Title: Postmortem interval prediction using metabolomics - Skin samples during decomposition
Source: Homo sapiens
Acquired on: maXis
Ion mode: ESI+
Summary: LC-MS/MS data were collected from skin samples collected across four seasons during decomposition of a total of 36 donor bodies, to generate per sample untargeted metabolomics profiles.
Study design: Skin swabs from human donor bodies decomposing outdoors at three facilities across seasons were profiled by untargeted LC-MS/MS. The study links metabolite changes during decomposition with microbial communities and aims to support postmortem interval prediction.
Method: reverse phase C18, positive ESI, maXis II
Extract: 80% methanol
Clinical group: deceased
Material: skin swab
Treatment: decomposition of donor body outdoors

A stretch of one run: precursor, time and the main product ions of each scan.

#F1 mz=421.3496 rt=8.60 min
{"ms2": [[180.987, 100], [217.148, 38], [189.161, 34], [213.161, 30], [167.043, 26], [243.159, 24], [197.136, 24], [274.256, 24], [177.162, 23], [161.096, 21], [327.248, 20], [209.146, 20], [191.169, 19], [113.056, 19], [378.304, 19], [162.076, 18], [236.113, 18], [311.086, 18]]}

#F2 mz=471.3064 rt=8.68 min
{"ms2": [[471.309, 100], [453.349, 18], [185.137, 14], [469.369, 12], [323.215, 11], [294.329, 10], [209.156, 10], [161.137, 10], [305.324, 10], [261.100, 9], [435.435, 8], [313.309, 8], [451.437, 7], [185.875, 7], [453.476, 7], [243.165, 6], [285.173, 6], [305.280, 6]]}

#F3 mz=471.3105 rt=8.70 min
{"ms2": [[471.308, 100], [119.073, 13], [183.126, 12], [469.369, 12], [149.118, 11], [174.135, 11], [469.413, 11], [143.081, 10], [165.121, 10], [97.106, 10], [240.245, 9], [189.124, 9], [249.250, 9], [261.128, 9], [191.171, 8], [267.147, 8], [201.134, 8], [420.963, 8]]}

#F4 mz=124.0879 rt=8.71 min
{"ms2": [[124.087, 100], [92.549, 2]]}

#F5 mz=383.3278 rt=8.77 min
{"ms2": [[97.095, 100], [203.142, 73], [95.092, 71], [219.114, 70], [83.084, 69], [245.182, 64], [381.369, 64], [219.160, 62], [274.229, 60], [269.215, 58], [363.320, 58], [109.100, 57], [340.212, 55], [280.073, 53], [246.182, 52], [340.252, 49], [363.256, 48], [381.297, 45]]}

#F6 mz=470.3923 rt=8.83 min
{"ms2": [[429.368, 100], [430.366, 24], [411.355, 19], [175.116, 14], [429.287, 13], [467.395, 12], [153.105, 11], [195.139, 10], [271.194, 10], [161.090, 9], [97.065, 9], [107.085, 9], [173.130, 9], [412.360, 8], [217.194, 8], [135.113, 8], [177.108, 8], [203.138, 8]]}

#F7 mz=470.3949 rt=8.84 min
{"ms2": [[429.371, 100], [430.360, 31], [229.158, 16], [412.378, 15], [243.177, 13], [411.343, 12], [177.125, 12], [468.371, 12], [447.390, 12], [127.080, 10], [159.103, 10], [470.389, 10], [179.128, 10], [433.370, 10], [449.403, 10], [260.195, 9], [185.103, 9], [190.169, 9]]}

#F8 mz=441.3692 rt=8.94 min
{"ms2": [[173.131, 100], [287.206, 69], [171.121, 62], [231.213, 61], [269.245, 61], [217.147, 60], [317.237, 60], [281.220, 56], [255.210, 55], [170.106, 54], [439.288, 54], [285.268, 53], [90.060, 51], [379.288, 48], [195.054, 47], [285.239, 47], [421.388, 47], [224.187, 46]]}

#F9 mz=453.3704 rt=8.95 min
{"ms2": [[203.180, 100], [137.132, 90], [393.357, 80], [263.203, 59], [243.203, 56], [241.184, 50], [139.059, 49], [161.113, 44], [208.145, 44], [315.222, 41], [395.363, 36], [121.105, 34], [179.166, 34], [270.231, 34], [189.174, 32], [451.252, 32], [227.183, 31], [421.318, 31]]}

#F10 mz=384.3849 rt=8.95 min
{"ms2": [[97.085, 100], [114.124, 69], [135.120, 65], [382.306, 60], [137.129, 53], [382.349, 52], [171.162, 48], [299.170, 45], [159.118, 41], [228.225, 41], [365.361, 40], [303.297, 39], [261.261, 32], [203.159, 27]]}

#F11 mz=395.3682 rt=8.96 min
{"ms2": [[395.369, 100], [393.310, 10], [289.284, 10], [91.057, 8], [145.107, 8], [171.116, 8], [255.210, 8], [119.085, 8], [174.135, 7], [159.124, 7], [183.037, 7], [125.088, 7], [393.359, 7], [241.169, 6], [241.191, 6], [187.131, 6], [160.074, 6], [133.105, 6]]}

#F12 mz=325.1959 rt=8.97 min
{"ms2": [[283.087, 100], [182.132, 89], [193.065, 83], [213.044, 64], [155.823, 57], [211.077, 55], [155.106, 54], [267.120, 50], [95.096, 28], [291.167, 28]]}

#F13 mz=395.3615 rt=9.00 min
{"ms2": [[395.367, 100], [107.088, 20], [337.110, 15], [375.400, 14], [377.332, 11], [159.117, 11], [393.358, 11], [81.066, 9], [379.235, 9], [393.402, 9], [145.048, 9], [393.216, 9], [243.196, 9], [275.267, 8], [393.279, 8], [225.217, 8], [133.088, 8], [225.183, 7]]}

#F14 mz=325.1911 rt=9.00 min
{"ms2": [[267.124, 100], [323.154, 83], [201.165, 72], [323.195, 72], [247.232, 36]]}

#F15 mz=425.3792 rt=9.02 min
{"ms2": [[180.988, 100], [423.367, 80], [237.055, 67], [409.339, 63], [365.139, 60], [423.259, 57], [205.193, 51], [231.209, 49], [217.201, 46], [311.133, 45], [191.147, 42], [191.170, 39], [247.135, 39], [163.977, 39], [158.079, 38], [158.048, 38], [233.179, 37], [162.963, 36]]}

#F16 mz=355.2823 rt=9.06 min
{"ms2": [[355.278, 100], [353.260, 10], [311.125, 10], [240.069, 8], [195.115, 8], [97.103, 8], [92.049, 7], [202.139, 7], [284.304, 6], [181.174, 6], [319.207, 6], [298.302, 6], [321.314, 5], [351.988, 4], [238.185, 4], [351.058, 2], [352.190, 2]]}

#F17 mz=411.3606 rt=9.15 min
{"ms2": [[409.357, 100], [109.099, 79], [231.150, 67], [392.443, 67], [133.105, 64], [189.174, 63], [199.153, 63], [107.084, 62], [325.292, 62], [393.329, 59], [159.127, 55], [253.199, 55], [341.280, 53], [324.288, 48], [259.046, 40], [267.181, 40], [279.244, 38], [227.142, 35]]}

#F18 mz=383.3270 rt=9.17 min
{"ms2": [[383.330, 100], [135.123, 15], [177.109, 13], [213.138, 11], [247.201, 11], [225.220, 11], [109.104, 11], [161.089, 10], [175.103, 10], [381.355, 10], [263.291, 10], [325.205, 10], [95.086, 9], [381.110, 9], [338.346, 9], [257.227, 9], [381.272, 7], [269.232, 7]]}

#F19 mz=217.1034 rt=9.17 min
{"ms2": [[217.104, 100], [175.096, 12], [198.153, 11]]}

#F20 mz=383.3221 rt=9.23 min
{"ms2": [[383.325, 100], [381.341, 26], [181.167, 9], [95.091, 7], [218.192, 6], [381.236, 6], [338.325, 6], [381.077, 5], [133.086, 4], [245.218, 4], [347.257, 4]]}

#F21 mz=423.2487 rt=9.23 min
{"ms2": [[180.990, 100], [199.004, 54], [205.190, 52], [367.186, 40], [189.155, 27], [311.129, 27], [237.061, 25], [81.065, 23], [165.163, 23], [175.129, 23], [261.233, 23], [294.104, 23], [109.100, 23], [407.371, 22], [217.192, 22], [189.134, 20], [367.130, 20], [163.078, 19]]}

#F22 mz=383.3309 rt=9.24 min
{"ms2": [[383.328, 100], [381.291, 8], [247.230, 6], [125.108, 6], [215.174, 6], [358.178, 5], [162.106, 5], [157.085, 5], [381.099, 5], [205.190, 5], [177.133, 4], [338.317, 4], [293.323, 4], [381.198, 4], [381.357, 4], [315.190, 3], [381.123, 3], [365.240, 3]]}

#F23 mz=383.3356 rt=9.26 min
{"ms2": [[179.174, 100], [185.118, 95], [365.314, 86], [363.328, 84], [338.329, 83], [381.301, 62], [269.228, 57], [148.114, 54], [229.164, 52], [325.197, 52], [381.231, 51], [381.202, 38], [330.391, 19]]}

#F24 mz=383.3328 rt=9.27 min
{"ms2": [[383.332, 100], [211.148, 20], [159.105, 14], [157.103, 12], [299.230, 11], [171.118, 10], [175.152, 10], [295.230, 10], [161.105, 10], [347.095, 9], [111.115, 9], [338.337, 9], [366.312, 9], [315.287, 8], [381.309, 8], [295.155, 7]]}

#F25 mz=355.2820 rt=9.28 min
{"ms2": [[167.111, 100], [81.068, 74], [353.224, 53], [338.344, 48], [353.253, 43], [353.301, 36], [127.076, 15]]}

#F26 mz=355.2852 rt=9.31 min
{"ms2": [[201.166, 100], [222.062, 79], [237.192, 50], [353.062, 49]]}

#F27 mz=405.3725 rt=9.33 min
{"ms2": [[405.376, 100], [181.117, 14], [139.071, 9], [195.138, 7], [389.404, 7], [403.064, 7], [127.152, 7], [164.076, 7], [337.109, 7], [167.107, 6], [163.082, 6], [403.311, 5], [280.220, 5], [209.143, 3], [149.131, 3]]}

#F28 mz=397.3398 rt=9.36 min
{"ms2": [[397.341, 100], [395.367, 57], [163.136, 23], [338.119, 23], [199.149, 21], [95.090, 20], [159.118, 20], [395.324, 18], [150.099, 17], [91.051, 14], [229.198, 13], [128.029, 12], [171.113, 11], [185.121, 11], [199.079, 11], [84.060, 11], [201.169, 11], [125.128, 10]]}

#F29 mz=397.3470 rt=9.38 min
{"ms2": [[395.362, 100], [221.216, 20], [247.224, 20], [129.132, 19], [133.106, 19], [283.245, 19], [175.110, 18], [158.109, 18], [322.263, 16], [157.102, 15], [243.097, 15], [257.178, 14], [131.091, 14], [299.164, 14], [215.162, 14], [248.246, 13], [283.176, 13], [337.115, 13]]}

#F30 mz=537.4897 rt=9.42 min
{"ms2": [[537.486, 100], [161.135, 11], [109.101, 10], [95.089, 8], [245.223, 8], [111.076, 8], [325.154, 7], [93.058, 7], [299.295, 7], [97.051, 7], [121.085, 7], [127.105, 6], [282.271, 6], [164.082, 6], [165.134, 6], [290.788, 6], [97.069, 6], [97.097, 6]]}

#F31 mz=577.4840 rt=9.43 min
{"ms2": [[575.457, 100], [268.162, 27], [265.184, 24], [297.222, 23], [143.078, 22], [262.992, 22], [320.207, 21], [337.105, 21], [365.109, 20], [99.046, 20], [183.138, 19], [217.163, 19], [321.241, 19], [365.134, 19], [320.230, 18], [339.124, 18], [133.093, 18], [319.208, 18]]}

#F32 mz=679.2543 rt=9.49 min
{"ms2": [[365.133, 100], [337.102, 92], [366.142, 48], [677.540, 20], [677.495, 19], [284.269, 16], [283.236, 14], [365.086, 11], [379.258, 9], [338.120, 8], [366.082, 8], [179.140, 7], [123.110, 7], [379.225, 6], [283.269, 6], [335.160, 6], [365.026, 6], [523.432, 6]]}

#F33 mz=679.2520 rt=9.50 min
{"ms2": [[365.135, 100], [337.103, 47], [366.136, 20], [338.119, 6], [243.103, 6], [677.553, 6], [283.256, 6], [338.062, 5], [365.025, 5], [663.478, 4], [307.163, 4], [338.095, 4], [417.204, 4], [170.043, 4], [451.326, 4], [361.232, 4], [244.110, 3], [455.270, 3]]}

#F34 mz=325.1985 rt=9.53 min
{"ms2": [[325.201, 100], [269.113, 10], [229.043, 9], [136.991, 7], [165.146, 6], [309.171, 6], [199.198, 5], [212.074, 5], [307.201, 5], [295.029, 4], [323.188, 4], [289.191, 4]]}

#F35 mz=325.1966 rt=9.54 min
{"ms2": [[269.118, 100], [209.158, 97], [175.159, 86], [256.266, 69], [261.891, 69], [307.237, 55], [269.239, 53]]}

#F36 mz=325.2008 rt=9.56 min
{"ms2": [[325.200, 100], [137.004, 18], [279.898, 17], [296.992, 12], [291.187, 11], [309.167, 10], [203.186, 5]]}

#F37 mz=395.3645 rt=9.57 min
{"ms2": [[337.107, 100], [165.168, 37], [338.102, 35], [91.049, 34], [81.075, 34], [209.084, 34], [97.103, 30], [126.135, 28], [173.125, 27], [213.167, 23], [367.289, 23], [161.122, 23], [337.062, 22], [377.331, 22], [393.380, 22], [145.067, 21], [228.840, 19], [377.303, 19]]}

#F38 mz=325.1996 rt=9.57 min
{"ms2": [[284.903, 100], [280.104, 96], [323.197, 76]]}

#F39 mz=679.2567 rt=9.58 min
{"ms2": [[365.138, 100], [337.102, 52], [366.139, 16], [338.108, 15], [367.143, 8], [677.594, 5], [366.103, 4], [258.188, 4], [283.273, 4], [245.153, 4], [677.438, 3], [523.423, 3], [233.157, 3], [133.083, 3], [676.609, 3], [261.048, 3], [421.353, 3], [367.329, 3]]}

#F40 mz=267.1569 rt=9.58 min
{"ms2": [[267.157, 100], [225.069, 13]]}

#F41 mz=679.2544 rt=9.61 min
{"ms2": [[365.132, 100], [337.105, 61], [366.138, 31], [338.084, 14], [283.263, 7], [399.336, 6], [339.096, 6], [411.361, 6], [177.151, 5], [337.041, 5], [336.995, 5], [677.447, 4], [676.603, 4], [367.125, 4], [367.150, 4], [422.312, 4], [261.225, 4], [144.100, 4]]}

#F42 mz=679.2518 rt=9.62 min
{"ms2": [[365.136, 100], [366.140, 30], [337.101, 29], [338.113, 10], [677.629, 9], [227.199, 6], [283.254, 5], [368.161, 5], [284.261, 4], [365.043, 4], [261.082, 4], [676.497, 4], [281.094, 4], [434.318, 4], [249.255, 3], [366.020, 3], [212.993, 3], [337.185, 3]]}

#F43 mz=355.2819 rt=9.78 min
{"ms2": [[355.282, 100], [233.081, 11], [201.109, 9]]}

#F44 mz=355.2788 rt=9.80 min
{"ms2": [[355.282, 100], [313.149, 12], [293.221, 11], [319.103, 10], [149.064, 10], [353.152, 8], [327.207, 7]]}

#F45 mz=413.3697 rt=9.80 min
{"ms2": [[411.365, 100], [109.068, 59], [327.313, 46], [97.092, 39], [177.152, 37], [187.156, 37], [183.115, 34], [227.169, 33], [231.942, 32], [200.136, 31], [411.139, 30], [233.224, 28], [236.222, 28], [411.308, 28], [98.105, 27], [321.231, 26], [119.087, 25], [201.147, 25]]}

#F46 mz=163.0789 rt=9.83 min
{"ms2": [[163.077, 100], [122.100, 22]]}

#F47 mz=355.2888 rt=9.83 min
{"ms2": [[355.284, 100], [287.009, 17], [269.179, 12], [139.060, 9], [86.934, 7], [353.212, 7], [339.178, 5]]}

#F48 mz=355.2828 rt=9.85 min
{"ms2": [[355.285, 100], [353.225, 10], [189.928, 9], [227.070, 9], [292.149, 7], [191.990, 3]]}

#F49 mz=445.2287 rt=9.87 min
{"ms2": [[445.227, 100], [389.155, 35], [443.323, 35], [443.288, 29], [289.115, 18], [315.092, 17], [390.424, 17], [333.101, 16], [424.281, 15], [399.187, 15], [177.032, 14], [287.086, 14], [261.046, 12], [317.080, 12], [337.095, 10], [261.113, 8], [254.195, 7], [202.936, 6]]}

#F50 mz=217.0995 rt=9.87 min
{"ms2": [[217.101, 100], [217.022, 21]]}

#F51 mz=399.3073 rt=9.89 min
{"ms2": [[141.894, 100], [107.960, 72], [397.285, 62], [258.063, 59], [233.081, 52], [337.107, 47], [396.376, 44], [322.326, 39], [233.054, 38], [163.042, 15], [339.099, 14]]}

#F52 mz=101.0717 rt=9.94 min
{"ms2": [[101.073, 100], [101.044, 13]]}
